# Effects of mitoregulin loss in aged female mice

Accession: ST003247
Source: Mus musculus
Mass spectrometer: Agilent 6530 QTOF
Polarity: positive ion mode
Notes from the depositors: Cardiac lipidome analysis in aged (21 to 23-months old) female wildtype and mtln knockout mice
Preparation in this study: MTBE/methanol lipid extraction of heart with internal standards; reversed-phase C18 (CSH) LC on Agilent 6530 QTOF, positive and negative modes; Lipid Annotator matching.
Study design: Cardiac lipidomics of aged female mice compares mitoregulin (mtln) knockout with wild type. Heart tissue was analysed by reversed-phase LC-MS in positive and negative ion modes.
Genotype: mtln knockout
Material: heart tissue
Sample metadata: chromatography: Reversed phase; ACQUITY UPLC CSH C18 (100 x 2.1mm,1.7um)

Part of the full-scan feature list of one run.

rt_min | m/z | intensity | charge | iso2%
8.57 | 796.109 | 3.4e3 | 1 | 87
8.57 | 1588.166 | 2.1e3 | - | -
8.59 | 1547.237 | 9.6e3 | 1 | 49
8.59 | 1572.196 | 4.5e3 | - | -
8.59 | 787.101 | 3.3e3 | - | -
8.59 | 691.489 | 2.2e3 | 1 | -
8.59 | 1189.906 | 1.9e3 | 2 | -
8.60 | 850.632 | 2.1e4 | 1 | 20
8.60 | 1550.210 | 1.9e4 | 1 | 46
8.62 | 793.586 | 6.2e3 | - | -
8.62 | 889.733 | 4.8e3 | - | -
8.62 | 372.282 | 4.8e3 | 2 | -
8.62 | 745.573 | 2.8e3 | - | -
8.62 | 1594.188 | 1.9e3 | - | -
8.62 | 1585.707 | 1.8e3 | 1 | -
8.63 | 792.606 | 2.3e4 | - | -
8.63 | 371.282 | 1.1e4 | 2 | -
8.63 | 1204.405 | 4.0e3 | 2 | -
8.63 | 1193.411 | 3.5e3 | 2 | -
8.63 | 1622.218 | 3.0e3 | 1 | 73
8.63 | 1591.180 | 2.1e3 | 1 | -
8.63 | 876.706 | 2.0e3 | - | -
8.63 | 1529.163 | 1.7e3 | 1 | 89
8.65 | 1598.205 | 1.2e4 | 1 | -
8.65 | 799.609 | 1.1e4 | 2 | -
8.65 | 811.103 | 8.2e3 | - | -
8.65 | 1573.244 | 7.4e3 | 1 | 61
8.65 | 755.577 | 7.0e3 | 1 | -
8.65 | 875.717 | 3.6e3 | - | -
8.65 | 1598.714 | 2.3e3 | 1 | 65
8.66 | 826.584 | 1.4e4 | - | -
8.66 | 1516.164 | 7.5e3 | 1 | 50
8.66 | 1013.715 | 4.1e3 | 1 | 33
8.66 | 1538.148 | 3.1e3 | 1 | -
8.66 | 731.580 | 3.0e3 | - | -
8.66 | 890.733 | 2.8e3 | 1 | -
8.66 | 1581.198 | 2.7e3 | 1 | -
8.66 | 1595.210 | 2.6e3 | 1 | 100
8.66 | 684.200 | 2.0e3 | - | -
8.67 | 833.646 | 1.3e4 | - | -
